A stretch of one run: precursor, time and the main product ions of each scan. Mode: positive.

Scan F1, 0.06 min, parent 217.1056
{"ms2": {"75.9069": 3, "111.0442": 13, "129.0551": 4, "129.0702": 4, "149.0125": 4, "155.0703": 21, "157.0258": 27, "173.0807": 17, "176.9326": 5, "176.9718": 5, "177.0073": 5, "193.9471": 5, "194.9437": 75, "217.1052": 100}}

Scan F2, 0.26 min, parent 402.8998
{"ms2": {"80.9481": 30, "82.9451": 16, "90.9768": 16, "96.9218": 42, "104.9924": 8, "112.8960": 10, "114.8932": 16, "134.0189": 6, "140.0679": 6, "146.0188": 9, "149.9930": 8, "150.0138": 14, "160.0348": 6, "162.0505": 9, "164.0296": 26, "165.0135": 8, "208.0250": 13, "212.9754": 3, "216.9230": 6, "221.9756": 3, "245.0497": 9, "246.0530": 7, "247.0487": 6, "277.0892": 100, "278.0928": 11, "335.0948": 11, "336.0643": 9, "357.0186": 10}}

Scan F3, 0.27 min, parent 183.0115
{"ms2": {"119.0491": 4, "123.0440": 7, "125.0209": 100, "136.0757": 18, "137.0791": 2, "147.0441": 3, "165.0547": 8, "183.0114": 13}}

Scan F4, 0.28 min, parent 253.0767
{"ms2": {"90.0550": 3, "97.0285": 3, "102.0550": 3, "133.0346": 13, "137.0710": 6, "151.0452": 3, "161.0296": 100, "162.0309": 18, "179.0400": 3, "188.0918": 3, "207.0715": 15, "208.0733": 3, "216.0528": 2, "216.0868": 9, "234.0973": 11}}

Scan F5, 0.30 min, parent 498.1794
{"ms2": {"226.0691": 2, "244.0791": 30, "245.0826": 3, "277.0891": 100, "278.0924": 11}}

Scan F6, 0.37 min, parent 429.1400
{"ms2": {"85.0285": 1, "86.0965": 3, "131.0025": 1, "132.1017": 5, "136.0621": 1, "140.0681": 1, "149.0125": 2, "156.9817": 1, "174.9911": 3, "182.0812": 3, "185.0416": 3, "193.0022": 1, "205.0469": 11, "206.0510": 1, "217.0017": 3, "226.0691": 6, "238.0392": 2, "249.0281": 5, "254.1008": 1, "256.0508": 1, "266.0766": 1, "267.0836": 19, "268.0878": 3, "337.0446": 1, "337.0869": 1, "338.0529": 1, "429.1369": 100}}

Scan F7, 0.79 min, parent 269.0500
{"ms2": {"56.9654": 2, "87.0443": 3, "89.0598": 6, "114.0664": 11, "131.0016": 29, "133.0857": 3, "139.0732": 2, "149.0124": 51, "167.0227": 8, "177.0071": 100, "178.0113": 5, "195.0173": 14, "223.0494": 7}}

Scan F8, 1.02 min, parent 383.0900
{"ms2": {"97.0286": 5, "140.0679": 42, "144.8901": 4, "183.0982": 5, "185.0425": 20, "221.0423": 20, "383.0951": 100}}

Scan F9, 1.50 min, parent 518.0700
{"ms2": {"121.0066": 5, "123.0439": 7, "135.0695": 4, "139.0392": 5, "194.9749": 7, "204.9793": 6, "210.9692": 14, "212.9843": 5, "222.9693": 5, "223.9760": 7, "228.9798": 9, "252.9802": 21, "264.9793": 22, "265.9864": 17, "266.9944": 16, "278.9939": 4, "299.0616": 8, "301.9876": 6, "306.9905": 5, "314.9951": 7, "325.0002": 28, "343.9983": 100, "345.0049": 65, "346.0019": 5, "362.0115": 6, "363.0175": 14, "376.1894": 4, "404.6970": 4}}

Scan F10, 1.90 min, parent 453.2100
{"ms2": {"348.1525": 1, "393.2079": 1, "394.2140": 4, "395.2151": 1, "453.2103": 100}}

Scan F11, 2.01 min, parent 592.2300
{"ms2": {"85.0651": 4, "108.0115": 4, "119.0857": 4, "126.0220": 100, "133.0648": 4, "147.0810": 4, "157.1009": 3, "159.0807": 4, "173.0958": 4, "208.0638": 4, "209.1326": 7, "223.1485": 5, "227.1431": 4, "235.1486": 4, "253.1585": 3, "315.2109": 9, "321.2216": 8, "333.2212": 27, "334.2247": 8, "339.2317": 6, "351.2321": 23, "352.2355": 7, "369.2427": 6, "458.2358": 6, "464.2470": 9, "476.2466": 9, "477.2504": 3, "494.2580": 9}}

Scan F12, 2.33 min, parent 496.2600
{"ms2": {"81.0702": 4, "87.0442": 3, "89.0599": 6, "95.0855": 2, "99.0806": 3, "107.0493": 100, "108.0526": 9, "109.1014": 2, "121.0647": 3, "126.0221": 10, "133.0649": 25, "133.0859": 4, "134.0682": 5, "145.0650": 2, "145.1015": 2, "147.0805": 10, "151.0391": 8, "159.1165": 3, "161.0966": 5, "187.1120": 23, "188.1152": 3, "281.1534": 19, "282.1563": 3, "299.1646": 3}}

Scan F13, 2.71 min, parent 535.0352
{"ms2": {"95.0856": 3, "107.0855": 3, "125.0962": 2, "126.0221": 5, "142.0688": 10, "144.0841": 12, "145.1010": 2, "148.0039": 3, "178.0686": 3, "183.9516": 5, "188.0741": 100, "189.0773": 8, "201.9619": 3, "204.0867": 3, "260.9776": 3, "276.9307": 2, "277.9814": 2, "278.9886": 3, "293.9576": 15, "294.9412": 2, "301.9799": 20, "302.9879": 71, "303.9910": 11, "319.9928": 4, "347.9692": 11, "348.9764": 39, "349.9799": 7, "535.0358": 16}}

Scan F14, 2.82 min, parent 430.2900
{"ms2": {"76.0396": 98, "81.0701": 57, "83.0494": 37, "93.0699": 54, "95.0857": 64, "99.0441": 68, "107.0856": 84, "109.1012": 47, "119.0856": 40, "121.1013": 57, "123.0804": 42, "125.0962": 78, "127.0754": 44, "133.1015": 40, "143.1069": 45, "145.1010": 50, "147.1167": 52, "149.0963": 47, "159.1169": 47, "167.1069": 53, "209.1170": 57, "309.2571": 100, "319.2414": 39, "337.2528": 61, "355.2635": 69, "372.1265": 38, "377.2322": 47, "430.2947": 82}}

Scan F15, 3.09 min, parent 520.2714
{"ms2": {"59.0496": 44, "81.0702": 77, "83.0493": 46, "89.0599": 100, "93.0700": 76, "95.0491": 70, "95.0856": 84, "99.0443": 44, "107.0857": 95, "109.1013": 84, "117.0699": 51, "119.0856": 61, "121.1015": 70, "123.0807": 50, "125.0964": 77, "131.0854": 49, "133.0859": 48, "133.1014": 65, "135.0807": 45, "138.0551": 44, "145.1013": 44, "147.1171": 54, "149.0964": 55, "159.1168": 45, "173.1320": 49, "175.1118": 55, "227.1283": 50, "492.4057": 52}}

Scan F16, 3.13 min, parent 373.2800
{"ms2": {"69.0339": 41, "81.0702": 61, "93.0701": 61, "95.0493": 42, "95.0856": 88, "97.0285": 46, "99.0442": 42, "107.0856": 100, "109.1013": 70, "113.0599": 52, "119.0857": 50, "121.1012": 51, "123.0806": 55, "125.0962": 88, "133.1013": 64, "145.1014": 44, "147.1170": 42, "153.0910": 39, "155.1067": 46, "163.0755": 52, "167.1068": 46, "183.1018": 59, "227.1274": 64, "275.2002": 84, "293.2101": 66, "309.2572": 60, "311.2204": 45, "355.2628": 95}}

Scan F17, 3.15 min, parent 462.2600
{"ms2": {"55.0548": 51, "71.0496": 48, "81.0702": 74, "83.0494": 84, "93.0701": 39, "95.0855": 87, "97.1012": 48, "99.0441": 47, "107.0855": 89, "109.1012": 69, "119.0857": 88, "121.1012": 65, "123.0805": 51, "125.0962": 100, "126.0220": 61, "133.1012": 95, "137.0962": 58, "143.1070": 40, "145.1014": 47, "147.1172": 44, "157.1012": 55, "159.1172": 66, "227.1276": 84, "239.1274": 96, "241.1434": 81, "257.1375": 47, "365.3206": 59, "427.2317": 67}}

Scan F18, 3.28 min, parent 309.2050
{"ms2": {"55.0548": 9, "57.0341": 10, "67.0547": 14, "79.0545": 10, "81.0701": 21, "83.0858": 9, "93.0700": 12, "95.0856": 13, "97.1013": 12, "99.0442": 17, "99.0805": 11, "105.0701": 9, "107.0856": 15, "109.0649": 13, "119.0857": 19, "123.0805": 20, "125.0963": 18, "131.0857": 10, "135.0806": 9, "145.1013": 12, "147.0805": 12, "149.0600": 12, "165.0913": 10, "193.1225": 38, "273.1849": 28, "291.1951": 55, "292.1983": 12, "309.2032": 100}}

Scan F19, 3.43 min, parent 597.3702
{"ms2": {"69.0703": 3, "81.0701": 4, "83.0857": 3, "85.0649": 3, "93.0701": 3, "95.0856": 3, "97.1015": 3, "107.0855": 4, "109.1014": 4, "111.0805": 2, "121.1012": 4, "123.0807": 3, "125.0964": 5, "126.0221": 16, "133.1013": 3, "143.1070": 3, "147.1169": 3, "161.1330": 3, "165.0913": 3, "180.1021": 100, "181.1060": 10, "211.0944": 5, "227.1283": 3, "305.1852": 8, "339.2699": 2, "409.1830": 4, "464.2833": 18, "465.2873": 5}}

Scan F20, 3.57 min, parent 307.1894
{"ms2": {"55.0548": 8, "57.0704": 7, "67.0547": 10, "69.0704": 8, "71.0859": 9, "73.0652": 22, "81.0702": 11, "85.0650": 8, "93.0700": 8, "95.0856": 14, "97.1014": 11, "99.0804": 9, "107.0858": 10, "109.1013": 12, "123.0805": 16, "125.0962": 15, "127.1120": 10, "135.0799": 8, "137.0960": 8, "151.0755": 8, "151.1115": 8, "189.1123": 7, "243.1747": 8, "261.1849": 9, "271.1688": 10, "289.1797": 43, "290.1828": 12, "307.1878": 100}}

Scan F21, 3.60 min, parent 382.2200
{"ms2": {"67.0547": 70, "69.0703": 61, "71.0497": 44, "71.0860": 46, "81.0702": 100, "83.0859": 45, "93.0702": 77, "95.0859": 92, "99.0443": 55, "99.0806": 53, "107.0859": 74, "109.1014": 88, "119.0858": 44, "121.1009": 54, "123.0808": 41, "125.0962": 59, "127.1121": 60, "133.1017": 55, "145.1014": 45, "147.1175": 44, "149.0599": 53, "151.1123": 43, "163.0754": 97, "247.1335": 63, "265.1438": 80, "305.1760": 54, "365.2325": 46, "382.2253": 56}}

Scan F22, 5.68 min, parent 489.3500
{"ms2": {"57.0705": 3, "69.0702": 2, "81.0701": 7, "135.1171": 3, "153.1273": 4, "161.1329": 3, "179.1424": 3, "185.1536": 2, "195.1377": 2, "196.1410": 2, "197.1543": 8, "233.1149": 100, "234.1188": 11, "249.0673": 3, "305.1303": 16, "361.1930": 48, "417.2557": 23, "473.3190": 23, "489.3562": 28}}

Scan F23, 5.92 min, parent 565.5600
{"ms2": {"57.0705": 4, "59.0499": 4, "60.0450": 4, "71.0860": 3, "83.0861": 2, "89.0599": 3, "95.0859": 2, "99.0441": 10, "133.0867": 3, "171.1380": 3, "268.1761": 2, "281.2941": 27, "282.2780": 100, "283.2829": 13, "299.3051": 23, "300.3086": 3, "309.3259": 27, "310.3087": 74, "311.3141": 14, "327.3374": 14, "410.3535": 2, "565.5671": 10}}

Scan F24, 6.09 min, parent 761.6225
{"ms2": {"86.0965": 8, "124.9998": 4, "184.0734": 100, "185.0769": 6, "252.2686": 14, "253.2718": 2, "264.2683": 77, "265.2720": 13, "272.2571": 2, "282.2777": 5, "506.4918": 3, "518.4935": 12, "519.4968": 4, "536.5047": 8, "537.5060": 4, "698.5510": 2}}

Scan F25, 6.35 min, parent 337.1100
{"ms2": {"99.9999": 17, "101.0601": 23, "162.1929": 19, "189.7982": 19, "232.1904": 21, "296.1491": 100}}

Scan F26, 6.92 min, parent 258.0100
{"ms2": {"62.9822": 2, "80.9481": 17, "87.9771": 100, "90.9768": 10, "104.0083": 69, "105.0036": 7, "147.0141": 16, "148.0094": 7, "155.9645": 5, "190.0201": 20}}

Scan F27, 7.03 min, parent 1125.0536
{"ms2": {"560.5007": 27, "561.5054": 12, "586.5175": 40, "587.5482": 100, "588.5521": 28}}

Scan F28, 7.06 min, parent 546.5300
{"ms2": {"56.0501": 2, "67.0546": 2, "82.0653": 11, "95.0856": 5, "250.2528": 6, "252.2684": 9, "262.2528": 73, "263.2556": 11, "264.2684": 100, "265.2715": 15, "280.2634": 6, "282.2798": 9}}

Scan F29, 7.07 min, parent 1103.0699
{"ms2": {"95.0854": 3, "157.0385": 2, "190.0335": 2, "252.2683": 10, "262.2525": 27, "263.2567": 4, "264.2683": 100, "264.2965": 4, "265.2715": 17, "276.8742": 2, "280.2643": 3, "281.2954": 14, "282.2786": 42, "283.2820": 5, "299.3053": 9, "309.3265": 15, "310.3095": 29, "311.3111": 3, "327.3369": 10, "520.5081": 14, "521.5106": 4, "546.5208": 5, "547.5268": 5, "561.5035": 4, "562.5071": 8, "563.5164": 4, "565.5665": 14, "566.5705": 3}}

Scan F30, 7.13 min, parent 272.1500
{"ms2": {"64.9777": 1, "87.9768": 1, "90.9766": 2, "124.0867": 6, "135.0029": 10, "148.0863": 4, "149.0707": 4, "162.9981": 11, "184.8879": 2, "189.1132": 2, "190.0969": 1, "213.1146": 2, "230.0905": 2, "230.1403": 51, "231.1238": 25, "231.1440": 6, "232.0693": 19, "232.1064": 2, "232.1276": 2, "272.1500": 100}}

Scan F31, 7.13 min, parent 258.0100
{"ms2": {"80.9479": 15, "87.9771": 100, "90.9767": 10, "104.0083": 73, "105.0041": 11, "120.9876": 2, "147.0142": 16, "148.0099": 5, "155.9646": 2, "190.0197": 21}}

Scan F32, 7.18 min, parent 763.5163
{"ms2": {"59.0609": 37, "60.0449": 11, "101.0710": 100, "102.0741": 3}}

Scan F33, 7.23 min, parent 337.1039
{"ms2": {"90.9768": 17, "101.9296": 1, "114.1424": 1, "125.0722": 1, "132.9871": 1, "158.9647": 9, "172.0869": 2, "184.8887": 1, "213.1132": 1, "226.9511": 5, "337.1045": 100}}

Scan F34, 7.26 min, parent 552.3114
{"ms2": {"142.9386": 100, "264.2684": 12, "278.2839": 29, "279.2881": 5, "296.2936": 3}}

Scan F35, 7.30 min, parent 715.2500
{"ms2": {"59.0497": 2, "142.9388": 16, "164.9207": 100, "232.9081": 55, "262.2530": 6, "300.8957": 3}}

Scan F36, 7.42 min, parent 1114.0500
{"ms2": {"63.9625": 2, "65.0694": 2, "132.9832": 2, "165.8232": 3, "200.0528": 2, "211.2282": 3, "262.8844": 2, "373.2185": 3, "562.5179": 61, "563.5192": 24, "574.5175": 100, "575.5208": 25, "803.3658": 3}}

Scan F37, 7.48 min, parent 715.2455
{"ms2": {"59.0496": 4, "142.9386": 15, "164.9205": 100, "232.9079": 56, "300.8941": 7}}

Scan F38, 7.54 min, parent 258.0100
{"ms2": {"80.9480": 3, "87.9771": 100, "90.9767": 5, "104.0084": 66, "105.0037": 11, "120.9873": 2, "147.0143": 15, "148.0093": 3, "155.9642": 3, "190.0200": 19}}

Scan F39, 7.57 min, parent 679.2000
{"ms2": {"59.0497": 29, "78.0034": 6, "142.9386": 100, "164.9209": 11, "216.1273": 6, "264.8460": 8, "267.1198": 11, "277.7625": 6, "473.2440": 7, "629.8871": 7}}

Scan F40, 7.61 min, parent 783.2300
{"ms2": {"59.0496": 2, "86.0963": 3, "87.0443": 3, "90.9768": 12, "140.0764": 2, "142.9384": 20, "146.9818": 10, "158.9637": 8, "164.9206": 100, "218.8606": 2, "226.9516": 3, "232.9081": 59, "262.2523": 4, "300.8949": 11, "600.9357": 3}}

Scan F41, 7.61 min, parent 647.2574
{"ms2": {"57.0341": 4, "59.0497": 19, "87.0442": 2, "117.0907": 4, "142.9387": 23, "164.9206": 100, "175.1330": 2, "232.9081": 43}}

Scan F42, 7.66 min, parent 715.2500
{"ms2": {"142.9387": 17, "164.9207": 100, "232.9081": 52, "262.2521": 3, "300.8957": 6}}

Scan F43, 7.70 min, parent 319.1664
{"ms2": {"90.9767": 6, "107.0603": 1, "182.8944": 2, "184.8890": 11, "213.1138": 2, "221.9201": 1, "237.1139": 1, "249.9148": 1, "252.8761": 1, "278.1398": 1, "319.1664": 100}}

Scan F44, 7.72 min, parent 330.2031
{"ms2": {"57.9353": 11, "83.0606": 9, "124.0870": 86, "125.0713": 5, "125.0905": 4, "148.0870": 17, "165.1136": 64, "166.0977": 24, "182.8885": 10, "199.8908": 7, "204.8727": 18, "207.1243": 100, "208.1274": 12, "208.8835": 6, "222.8836": 9, "225.8820": 6, "226.8778": 46, "230.1414": 6, "240.8941": 5, "244.8889": 36, "248.8622": 6, "264.8728": 13, "265.8752": 8, "266.8731": 89, "282.8843": 6, "283.8860": 7, "284.8834": 53, "289.8895": 8}}

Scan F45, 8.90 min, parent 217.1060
{"ms2": {"55.0546": 3, "56.9654": 4, "66.0701": 3, "72.0808": 4, "83.0494": 8, "84.9601": 4, "88.0634": 3, "89.0599": 4, "93.0699": 3, "97.0648": 4, "101.0595": 5, "111.0441": 24, "129.0548": 5, "131.0015": 26, "149.0124": 86, "155.0705": 33, "157.0263": 22, "158.0295": 4, "167.0226": 16, "173.0812": 44, "176.9715": 7, "177.0072": 73, "181.0862": 4, "194.9437": 52, "195.0180": 14, "199.0957": 6, "217.1051": 100}}

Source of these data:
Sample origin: Homo sapiens
MS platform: Q Exactive
Sample: extract: ethanol-water (9:1); method: C18 reverse phase, positive ESI, Q Exactive; material: feces; time: day 3
